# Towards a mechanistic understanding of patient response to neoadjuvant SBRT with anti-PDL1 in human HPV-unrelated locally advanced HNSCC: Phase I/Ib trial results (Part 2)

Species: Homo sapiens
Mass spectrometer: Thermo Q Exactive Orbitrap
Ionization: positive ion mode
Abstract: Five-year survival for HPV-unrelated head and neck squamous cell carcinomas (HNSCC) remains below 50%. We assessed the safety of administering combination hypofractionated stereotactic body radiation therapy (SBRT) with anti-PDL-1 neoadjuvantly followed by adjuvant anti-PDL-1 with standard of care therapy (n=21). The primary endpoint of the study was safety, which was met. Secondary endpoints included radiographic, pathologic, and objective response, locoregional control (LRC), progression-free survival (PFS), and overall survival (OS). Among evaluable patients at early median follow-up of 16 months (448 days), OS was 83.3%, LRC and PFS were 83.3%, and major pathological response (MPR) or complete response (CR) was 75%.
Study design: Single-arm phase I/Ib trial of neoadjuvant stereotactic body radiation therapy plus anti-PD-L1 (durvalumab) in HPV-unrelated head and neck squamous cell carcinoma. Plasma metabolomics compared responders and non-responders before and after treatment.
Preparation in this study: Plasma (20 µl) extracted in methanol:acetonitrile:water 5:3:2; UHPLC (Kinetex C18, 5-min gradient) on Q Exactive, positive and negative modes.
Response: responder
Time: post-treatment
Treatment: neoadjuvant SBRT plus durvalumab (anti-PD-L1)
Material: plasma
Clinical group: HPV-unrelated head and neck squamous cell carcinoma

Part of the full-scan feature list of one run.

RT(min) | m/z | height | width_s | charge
1.46 | 173.983 | 2.7e4 | 7 | -
1.47 | 131.974 | 2.7e5 | 34 | -
1.47 | 174.954 | 9.2e4 | 32 | -
1.47 | 135.970 | 7.9e4 | 50 | -
1.47 | 149.060 | 6.9e4 | 40 | -
1.47 | 115.954 | 6.2e4 | 38 | -
1.47 | 116.107 | 4.8e4 | 21 | -
1.47 | 127.039 | 3.6e4 | 37 | -
1.47 | 159.113 | 3.2e4 | 15 | -
1.47 | 237.020 | 3.1e4 | 6 | -
1.47 | 358.996 | 2.9e4 | 5 | -
1.47 | 181.993 | 2.9e4 | 8 | -
1.47 | 176.128 | 2.7e4 | 10 | -
1.47 | 159.006 | 2.4e4 | 8 | -
1.47 | 159.969 | 3.2e5 | 33 | -
1.47 | 143.959 | 2.9e5 | 55 | -
1.47 | 130.086 | 1.8e5 | 18 | -
1.47 | 148.977 | 1.1e5 | 34 | -
1.47 | 154.936 | 6.9e4 | 49 | -
1.47 | 155.994 | 5.8e4 | 14 | -
1.47 | 307.889 | 5.6e4 | 19 | -
1.47 | 141.102 | 4.6e4 | 16 | -
1.47 | 335.908 | 3.3e4 | 3 | -
1.48 | 152.939 | 2.0e5 | 48 | -
1.48 | 151.941 | 1.5e5 | 51 | -
1.48 | 193.965 | 1.0e5 | 38 | -
1.48 | 131.930 | 8.9e4 | 35 | -
1.48 | 149.940 | 8.4e4 | 24 | -
1.48 | 118.978 | 7.9e4 | 24 | -
1.48 | 292.887 | 5.4e4 | 29 | -
1.48 | 250.941 | 4.8e4 | 40 | -
1.48 | 379.990 | 4.1e4 | 6 | -
1.48 | 136.062 | 3.7e4 | 25 | -
1.48 | 92.071 | 3.6e4 | 15 | -
1.48 | 321.884 | 3.3e4 | 2 | -
1.48 | 391.985 | 3.2e4 | 4 | -
1.48 | 310.898 | 3.2e4 | 13 | -
1.48 | 139.087 | 3.0e4 | 6 | -
1.48 | 151.937 | 2.9e4 | 6 | -
1.48 | 224.039 | 2.9e4 | 6 | -
1.48 | 337.061 | 2.8e4 | 2 | -
1.48 | 125.060 | 2.8e4 | 4 | -
1.48 | 209.092 | 1.1e5 | 8 | -
1.48 | 210.024 | 9.2e4 | 17 | -
1.48 | 128.019 | 5.0e4 | 50 | -
1.48 | 290.887 | 5.0e4 | 24 | -
1.48 | 237.945 | 4.9e4 | 39 | -
1.48 | 157.974 | 3.8e4 | 27 | -
1.48 | 270.899 | 3.5e4 | 8 | -
1.48 | 181.122 | 3.3e4 | 10 | -
1.48 | 223.096 | 3.1e4 | 16 | -
1.48 | 114.972 | 3.0e4 | 14 | -
1.48 | 193.989 | 3.0e4 | 11 | -
1.48 | 235.169 | 2.9e4 | 5 | -
1.49 | 166.004 | 3.4e4 | 4 | -
1.49 | 298.894 | 3.3e4 | 5 | -
1.49 | 120.965 | 3.3e4 | 25 | -
1.49 | 249.943 | 3.1e4 | 10 | -
1.49 | 180.034 | 2.8e4 | 5 | -
1.50 | 139.963 | 4.0e4 | 31 | -
1.50 | 241.216 | 3.0e4 | 6 | -
1.51 | 182.029 | 2.1e5 | 15 | -
1.51 | 88.503 | 8.2e4 | 47 | -
1.51 | 111.968 | 5.9e4 | 41 | -
1.51 | 118.065 | 3.6e4 | 23 | -
1.51 | 192.065 | 3.3e4 | 5 | -
1.52 | 155.974 | 7.4e4 | 49 | -
1.52 | 266.086 | 3.9e4 | 11 | -
1.52 | 103.054 | 3.9e4 | 8 | -
1.52 | 269.009 | 3.1e4 | 6 | -
1.52 | 123.080 | 3.0e4 | 11 | -
1.52 | 85.028 | 2.7e4 | 4 | -
1.52 | 145.134 | 7.2e4 | 14 | -
1.52 | 293.910 | 3.2e4 | 8 | -
1.52 | 321.884 | 2.3e4 | 2 | -
1.53 | 103.095 | 8.4e4 | 14 | -
1.53 | 117.980 | 5.0e4 | 31 | -
1.53 | 158.118 | 4.9e4 | 17 | -
1.54 | 81.520 | 3.4e4 | 11 | -
1.54 | 112.076 | 2.7e4 | 11 | -
1.54 | 250.075 | 2.6e4 | 3 | -
1.55 | 86.096 | 2.3e5 | 17 | -
1.55 | 229.055 | 4.3e4 | 13 | -
1.56 | 69.993 | 3.1e4 | 6 | -
1.57 | 210.009 | 2.2e4 | 3 | -
1.57 | 177.952 | 3.3e5 | 52 | -
1.57 | 104.107 | 2.7e5 | 14 | -
1.57 | 132.957 | 2.3e5 | 44 | -
1.57 | 125.107 | 1.4e5 | 18 | -
1.57 | 133.930 | 1.3e5 | 54 | -
1.57 | 144.138 | 8.1e4 | 16 | -
1.57 | 84.056 | 8.1e4 | 58 | -
1.57 | 162.149 | 5.7e4 | 14 | -
1.57 | 325.881 | 4.9e4 | 19 | -
1.57 | 211.136 | 4.5e4 | 18 | -
1.57 | 160.133 | 4.3e4 | 14 | -
1.57 | 146.081 | 3.2e4 | 13 | -
1.57 | 326.937 | 3.1e4 | 9 | -
1.57 | 211.169 | 2.6e4 | 4 | -
1.57 | 209.153 | 2.5e4 | 3 | -
1.57 | 123.117 | 2.5e4 | 4 | -
1.57 | 97.969 | 2.3e4 | 2 | -
1.58 | 227.200 | 3.7e4 | 14 | -
1.58 | 278.896 | 2.8e4 | 4 | -
1.58 | 252.071 | 2.1e5 | 18 | -
1.58 | 185.153 | 2.8e4 | 21 | -
1.59 | 224.076 | 2.4e5 | 15 | -
1.59 | 147.076 | 2.8e4 | 6 | -
1.60 | 255.232 | 6.8e4 | 57 | -
1.60 | 127.123 | 5.5e4 | 14 | -
1.60 | 143.931 | 4.8e4 | 32 | -
1.60 | 120.102 | 4.5e4 | 14 | -
1.60 | 279.895 | 3.9e4 | 9 | -
1.60 | 111.092 | 3.8e4 | 13 | -
1.60 | 130.123 | 3.5e4 | 12 | -
1.60 | 139.087 | 3.3e4 | 8 | -
1.60 | 162.112 | 2.9e4 | 4 | -
1.60 | 172.985 | 2.9e4 | 5 | -
1.60 | 195.962 | 2.9e4 | 10 | -
1.60 | 358.996 | 2.6e4 | 3 | -
1.60 | 77.999 | 2.5e4 | 3 | -
1.60 | 101.096 | 3.1e4 | 13 | -
1.61 | 236.947 | 3.2e4 | 22 | -
1.61 | 130.966 | 1.2e5 | 36 | -
1.61 | 222.080 | 2.8e4 | 8 | -
1.61 | 135.117 | 2.0e4 | 2 | -
1.62 | 330.915 | 3.9e4 | 10 | -
1.62 | 197.001 | 3.3e4 | 12 | -
1.62 | 321.885 | 3.1e4 | 3 | -
1.62 | 129.053 | 2.5e4 | 2 | -
1.63 | 172.152 | 3.5e4 | 16 | -
1.63 | 160.986 | 4.0e4 | 3 | -
1.63 | 98.096 | 3.0e4 | 9 | -
1.64 | 107.070 | 2.6e5 | 63 | -
1.64 | 113.060 | 7.1e4 | 56 | -
1.64 | 292.913 | 2.6e4 | 3 | -
1.64 | 75.935 | 3.1e4 | 8 | -
1.64 | 173.117 | 2.9e4 | 20 | -
1.64 | 166.999 | 2.9e4 | 4 | -
1.64 | 210.009 | 2.8e4 | 2 | -
1.64 | 174.112 | 2.6e4 | 2 | -
1.66 | 294.882 | 2.5e4 | 3 | -
1.66 | 114.971 | 2.8e4 | 10 | -
1.67 | 79.018 | 3.4e4 | 2 | -
1.67 | 176.972 | 1.1e5 | 34 | -
1.67 | 224.128 | 7.9e4 | 11 | -
1.67 | 385.991 | 3.9e4 | 2 | -
1.67 | 138.055 | 3.5e4 | 13 | -
1.67 | 181.122 | 3.2e4 | 9 | -
1.67 | 146.081 | 2.7e4 | 4 | -
1.67 | 153.127 | 2.6e4 | 8 | -
1.68 | 99.044 | 1.1e5 | 55 | -
1.68 | 122.547 | 5.4e4 | 5 | -
1.68 | 290.978 | 3.8e4 | 5 | -
1.68 | 143.107 | 3.5e4 | 26 | -
1.68 | 163.970 | 3.4e4 | 18 | -
1.68 | 337.061 | 3.3e4 | 8 | -
1.68 | 173.984 | 3.3e4 | 12 | -
1.68 | 355.043 | 3.1e4 | 7 | -
1.68 | 291.951 | 2.8e4 | 7 | -
1.68 | 123.080 | 2.7e4 | 5 | -
1.68 | 107.019 | 2.4e4 | 2 | -
1.69 | 125.071 | 1.2e5 | 5 | -
1.69 | 97.514 | 9.1e4 | 39 | -
1.69 | 99.014 | 5.3e4 | 4 | -
1.69 | 81.070 | 5.2e4 | 53 | -
1.69 | 238.952 | 3.4e4 | 5 | -
1.69 | 252.943 | 3.4e4 | 10 | -
1.69 | 213.185 | 3.0e4 | 13 | -
1.69 | 235.169 | 2.8e4 | 6 | -
1.69 | 247.964 | 2.5e4 | 3 | -
1.69 | 186.956 | 2.4e5 | 28 | -
1.69 | 227.982 | 8.9e4 | 12 | -
1.69 | 127.075 | 6.0e4 | 19 | -
1.69 | 119.957 | 5.9e4 | 53 | -
1.69 | 307.083 | 3.9e4 | 7 | -
1.69 | 137.079 | 2.9e4 | 17 | -
1.69 | 211.169 | 2.8e4 | 2 | -
1.69 | 192.967 | 2.3e4 | 3 | -
1.70 | 247.166 | 1.2e5 | 1 | -
1.70 | 129.102 | 1.1e5 | 2 | -
1.70 | 311.895 | 4.1e4 | 29 | -
1.70 | 126.055 | 3.2e4 | 14 | -
1.70 | 208.133 | 7.7e4 | 2 | -
1.70 | 78.999 | 6.4e4 | 5 | -
1.70 | 128.071 | 3.8e4 | 29 | -
1.70 | 168.123 | 3.8e4 | 15 | -
1.71 | 220.118 | 2.4e5 | 2 | -
1.72 | 171.993 | 3.8e5 | 25 | -
1.72 | 176.953 | 3.7e5 | 54 | -
1.72 | 195.123 | 3.5e5 | 1 | -
1.72 | 349.007 | 2.1e5 | 56 | -
1.72 | 100.967 | 2.1e5 | 54 | -
1.72 | 150.951 | 2.1e5 | 1 | -
1.72 | 150.996 | 2.0e5 | 9 | -
1.72 | 192.138 | 2.0e5 | 1 | -
1.72 | 154.967 | 1.9e5 | 53 | -
1.72 | 166.964 | 1.8e5 | 1 | -
1.72 | 131.962 | 1.7e5 | 1 | -
1.72 | 356.009 | 1.7e5 | 4 | -
1.72 | 324.216 | 1.6e5 | 4 | -
1.72 | 169.977 | 1.6e5 | 11 | -
1.72 | 151.096 | 1.6e5 | 21 | -
1.72 | 111.984 | 1.5e5 | 19 | -
1.72 | 199.001 | 1.5e5 | 3 | -
1.72 | 203.994 | 1.5e5 | 6 | -
1.72 | 165.031 | 1.4e5 | 21 | -
1.72 | 297.881 | 1.4e5 | 1 | -
1.72 | 242.982 | 1.2e5 | 52 | -
1.72 | 338.908 | 1.2e5 | 2 | -
1.72 | 199.999 | 1.2e5 | 44 | -
1.72 | 166.991 | 1.1e5 | 4 | -
1.72 | 331.914 | 1.0e5 | 6 | -
1.72 | 196.993 | 1.0e5 | 3 | -
1.72 | 389.987 | 9.3e4 | 2 | -
1.72 | 113.517 | 9.0e4 | 2 | -
1.72 | 125.964 | 8.8e4 | 3 | -
1.72 | 391.985 | 8.0e4 | 1 | -
1.72 | 101.012 | 6.7e4 | 9 | -
1.72 | 293.884 | 6.5e4 | 14 | -
1.72 | 212.944 | 5.9e4 | 10 | -
1.72 | 173.081 | 5.9e4 | 19 | -
1.72 | 197.992 | 4.8e4 | 5 | -
1.72 | 221.994 | 4.7e4 | 4 | -
1.73 | 128.951 | 3.9e5 | 21 | -
1.73 | 126.091 | 3.1e5 | 2 | -
1.73 | 137.987 | 3.0e5 | 5 | -
1.73 | 98.961 | 2.6e5 | 55 | -
1.73 | 74.096 | 2.4e5 | 7 | -
1.73 | 217.107 | 2.3e5 | 27 | -
1.73 | 112.519 | 2.1e5 | 3 | -
1.73 | 178.949 | 1.7e5 | 6 | -
1.73 | 88.112 | 1.6e5 | 9 | -
1.73 | 125.972 | 1.6e5 | 22 | -
1.73 | 89.060 | 1.5e5 | 67 | -
1.73 | 180.159 | 1.5e5 | 13 | -
1.73 | 136.112 | 1.1e5 | 3 | -
1.73 | 310.021 | 1.1e5 | 3 | -
1.73 | 143.118 | 1.0e5 | 1 | -
1.73 | 112.967 | 9.4e4 | 5 | -
1.73 | 151.112 | 7.8e4 | 13 | -
1.73 | 324.883 | 7.7e4 | 30 | -
1.73 | 224.988 | 7.1e4 | 5 | -
1.73 | 155.107 | 6.3e4 | 59 | -
1.73 | 199.180 | 5.7e4 | 4 | -
1.73 | 137.096 | 4.7e4 | 9 | -
1.73 | 155.070 | 4.2e4 | 12 | -
1.73 | 228.232 | 3.8e4 | 40 | -
1.73 | 206.095 | 2.6e5 | 1 | -
1.73 | 297.991 | 2.4e5 | 1 | -
1.73 | 143.072 | 2.3e5 | 1 | -
1.73 | 158.991 | 2.0e5 | 12 | -
1.73 | 296.993 | 1.9e5 | 1 | -
1.73 | 550.098 | 1.5e5 | 1 | -
1.73 | 121.028 | 1.2e5 | 2 | -
1.73 | 301.140 | 1.1e5 | 4 | -
1.73 | 127.967 | 6.7e4 | 5 | -
1.73 | 125.529 | 6.7e4 | 9 | -
1.73 | 202.973 | 5.6e4 | 5 | -
1.73 | 138.480 | 5.3e4 | 4 | -
1.73 | 118.527 | 4.9e4 | 5 | -
1.73 | 709.649 | 4.2e4 | 2 | -
1.74 | 300.201 | 2.9e5 | 1 | -
1.74 | 179.118 | 2.6e5 | 1 | -
1.74 | 353.219 | 1.7e5 | 1 | -
1.74 | 333.913 | 1.4e5 | 6 | -
1.74 | 157.084 | 5.7e4 | 2 | -
1.74 | 332.915 | 5.6e4 | 3 | -
1.74 | 95.085 | 5.5e4 | 57 | -
1.74 | 111.055 | 5.3e4 | 22 | -
1.74 | 201.008 | 3.4e5 | 6 | -
1.74 | 244.198 | 3.3e5 | 1 | -
1.74 | 178.991 | 3.0e5 | 13 | -
1.74 | 295.129 | 2.7e5 | 1 | -
1.74 | 100.513 | 2.4e5 | 55 | -
1.74 | 334.911 | 2.2e5 | 6 | -
1.74 | 242.034 | 2.1e5 | 5 | -
1.74 | 188.978 | 1.9e5 | 51 | -
1.74 | 98.014 | 1.6e5 | 6 | -
1.74 | 168.999 | 1.1e5 | 6 | -
1.74 | 175.511 | 9.7e4 | 6 | -
1.74 | 397.071 | 9.6e4 | 3 | -
1.74 | 70.492 | 8.8e4 | 2 | -
1.74 | 200.996 | 8.1e4 | 5 | -
1.74 | 130.522 | 8.0e4 | 1 | -
1.74 | 81.520 | 7.2e4 | 4 | -
1.74 | 115.075 | 7.1e4 | 56 | -
1.74 | 119.014 | 6.9e4 | 2 | -
1.74 | 184.018 | 5.9e4 | 4 | -
1.74 | 202.996 | 5.8e4 | 5 | -
1.74 | 171.959 | 5.4e4 | 5 | -
1.74 | 305.919 | 5.2e4 | 22 | -
1.75 | 388.253 | 3.8e5 | 1 | -
1.75 | 186.986 | 3.1e5 | 24 | -
1.75 | 390.139 | 2.2e5 | 2 | -
1.75 | 108.023 | 1.5e5 | 13 | -
1.75 | 100.957 | 1.2e5 | 26 | -
1.75 | 149.988 | 1.1e5 | 4 | -
1.75 | 199.029 | 1.0e5 | 6 | -
1.75 | 153.091 | 8.4e4 | 5 | -
1.75 | 391.284 | 8.0e4 | 47 | -
1.75 | 183.989 | 7.9e4 | 5 | -
1.75 | 139.075 | 7.1e4 | 63 | -
1.75 | 192.022 | 5.5e4 | 2 | -
1.75 | 285.908 | 5.0e4 | 5 | -
1.75 | 227.175 | 2.3e5 | 2 | -
1.75 | 143.107 | 1.3e5 | 1 | -
1.75 | 190.050 | 1.1e5 | 2 | -
1.76 | 130.159 | 1.9e5 | 1 | -
1.76 | 152.995 | 1.5e5 | 13 | -
1.76 | 171.034 | 1.3e5 | 9 | -
1.76 | 737.840 | 2.9e5 | 1 | -
1.76 | 85.078 | 2.3e5 | 5 | -
1.76 | 176.143 | 1.8e5 | 2 | -
1.76 | 132.035 | 1.5e5 | 4 | -
1.76 | 180.990 | 1.4e5 | 6 | -
1.77 | 943.254 | 3.5e5 | 2 | -
1.77 | 287.100 | 3.5e5 | 1 | -
1.77 | 130.050 | 2.3e5 | 2 | -
1.77 | 197.128 | 1.8e5 | 2 | -
1.77 | 171.138 | 2.8e5 | 3 | -
1.78 | 882.150 | 1.6e5 | 2 | -
1.79 | 966.274 | 1.6e5 | 2 | -
1.79 | 404.191 | 1.3e5 | 1 | -
1.79 | 966.665 | 2.8e5 | 2 | -
1.79 | 959.383 | 2.7e5 | 2 | -
1.79 | 966.441 | 2.3e5 | 1 | -
1.79 | 966.553 | 2.2e5 | 2 | -
1.79 | 185.165 | 2.1e5 | 2 | -
1.79 | 959.271 | 2.0e5 | 2 | 3
1.79 | 319.035 | 1.5e5 | 2 | -
1.80 | 112.519 | 3.7e5 | 6 | -
1.80 | 174.185 | 1.5e5 | 1 | -
1.80 | 314.141 | 1.5e5 | 1 | -
1.80 | 213.141 | 1.5e5 | 1 | -
1.80 | 152.071 | 1.3e5 | 2 | -
1.80 | 90.526 | 8.5e4 | 2 | -
1.80 | 257.167 | 2.2e5 | 2 | -
1.80 | 114.016 | 2.0e5 | 10 | -
1.80 | 567.114 | 1.3e5 | 4 | -
1.80 | 139.018 | 1.3e5 | 9 | -
1.80 | 133.033 | 1.2e5 | 4 | -
1.80 | 98.013 | 1.1e5 | 6 | -
1.80 | 210.127 | 9.8e4 | 10 | -
1.80 | 171.099 | 9.7e4 | 6 | -
1.80 | 199.988 | 9.4e4 | 3 | -
1.80 | 149.117 | 9.4e4 | 2 | -
1.80 | 166.991 | 9.4e4 | 6 | -
1.80 | 558.119 | 8.6e4 | 3 | -
1.80 | 79.498 | 8.0e4 | 6 | -
1.80 | 151.112 | 6.9e4 | 3 | -
1.80 | 98.096 | 6.5e4 | 7 | -
1.81 | 110.522 | 2.3e5 | 6 | -
1.81 | 204.105 | 1.8e5 | 1 | -
1.81 | 116.524 | 1.7e5 | 12 | -
1.81 | 93.037 | 1.3e5 | 3 | -
1.81 | 227.154 | 1.3e5 | 1 | -
1.81 | 575.145 | 1.3e5 | 3 | -
1.81 | 313.976 | 1.2e5 | 2 | -
1.81 | 151.096 | 1.2e5 | 5 | -
1.81 | 125.529 | 1.1e5 | 7 | -
1.81 | 130.008 | 9.0e4 | 3 | -
1.81 | 337.014 | 7.3e4 | 6 | -
1.81 | 116.107 | 7.2e4 | 5 | -
1.81 | 100.967 | 6.9e4 | 5 | -
1.81 | 239.091 | 2.8e5 | 1 | -
1.81 | 332.242 | 1.7e5 | 1 | -
1.81 | 140.951 | 1.1e5 | 8 | -
1.82 | 172.133 | 3.7e5 | 2 | -
1.82 | 89.507 | 3.2e5 | 11 | -
1.82 | 94.045 | 2.6e5 | 11 | -
1.82 | 224.011 | 1.8e5 | 10 | -
1.82 | 514.264 | 1.8e5 | 1 | -
1.82 | 124.956 | 1.6e5 | 12 | -
1.82 | 182.018 | 1.5e5 | 7 | -
1.82 | 169.122 | 1.4e5 | 3 | -
1.82 | 334.911 | 1.3e5 | 6 | -
1.82 | 300.216 | 1.3e5 | 2 | -
1.82 | 168.998 | 1.2e5 | 7 | -
1.82 | 155.107 | 1.2e5 | 3 | -
1.82 | 333.913 | 1.1e5 | 5 | -
1.82 | 302.019 | 1.1e5 | 3 | -
1.82 | 299.148 | 1.1e5 | 2 | -
1.82 | 155.993 | 1.0e5 | 6 | -
1.82 | 209.201 | 1.0e5 | 1 | -
1.82 | 548.232 | 9.3e4 | 2 | -
1.82 | 142.987 | 8.2e4 | 6 | -
1.82 | 235.092 | 7.8e4 | 5 | -
1.82 | 383.982 | 7.8e4 | 7 | -
1.82 | 195.138 | 7.5e4 | 3 | -
1.82 | 153.091 | 7.4e4 | 6 | -
1.82 | 85.067 | 6.9e4 | 2 | -
1.82 | 342.014 | 6.8e4 | 5 | -
1.82 | 529.399 | 6.8e4 | 2 | -
1.82 | 145.035 | 6.7e4 | 3 | -
1.82 | 183.988 | 6.3e4 | 5 | -
1.82 | 137.096 | 6.2e4 | 2 | -
1.82 | 228.013 | 6.1e4 | 5 | -
1.82 | 159.989 | 6.1e4 | 5 | -
1.82 | 169.086 | 6.0e4 | 4 | -
